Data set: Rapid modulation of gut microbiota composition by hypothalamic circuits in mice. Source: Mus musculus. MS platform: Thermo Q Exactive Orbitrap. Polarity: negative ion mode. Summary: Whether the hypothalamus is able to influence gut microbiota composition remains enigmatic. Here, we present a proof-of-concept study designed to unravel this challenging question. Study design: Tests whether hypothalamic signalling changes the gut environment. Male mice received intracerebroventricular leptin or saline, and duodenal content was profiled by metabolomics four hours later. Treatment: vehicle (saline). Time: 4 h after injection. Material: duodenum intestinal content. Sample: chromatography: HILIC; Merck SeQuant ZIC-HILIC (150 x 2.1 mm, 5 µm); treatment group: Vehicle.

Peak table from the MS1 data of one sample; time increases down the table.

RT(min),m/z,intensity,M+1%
5.14,158.0469,2.1e5,-
5.14,130.0239,2.1e5,-
5.14,187.0037,2.1e5,-
5.14,257.0528,1.5e5,-
5.14,197.0322,1.4e5,-
5.14,383.0303,1.3e5,-
5.14,173.0180,1.1e5,-
5.14,265.0190,8.9e4,-
5.14,206.0501,8.8e4,-
5.14,108.0214,8.8e4,-
5.14,112.0138,2.8e4,-
5.14,98.0257,2.6e4,-
5.20,90.9813,1.5e5,-
5.20,269.0662,7.2e4,-
5.20,281.2482,5.2e4,-
5.25,144.1041,7.2e4,-
5.31,111.0101,5.4e5,-
5.31,269.0451,2.1e5,-
5.31,162.0318,2.4e4,-
5.36,194.9895,3.1e4,-
5.36,453.2851,2.8e4,-
5.42,182.9829,3.8e5,-
5.42,461.1089,2.3e5,-
5.42,688.3040,6.0e4,-
5.42,746.2896,4.6e4,-
5.42,118.0523,3.6e4,-
5.47,136.8643,2.1e5,-
5.47,660.3064,1.4e5,-
5.47,706.3138,9.7e4,33
5.47,180.9917,9.5e4,-
5.47,261.0070,4.4e4,-
5.47,183.0571,3.8e4,-
5.52,132.9930,6.8e5,-
5.52,185.0574,1.1e5,-
5.52,401.1568,4.2e4,-
5.52,79.9544,3.3e4,-
5.52,236.9715,3.3e4,-
5.52,313.2385,3.2e4,-
5.58,245.0779,1.4e5,-
5.58,204.0519,1.3e5,-
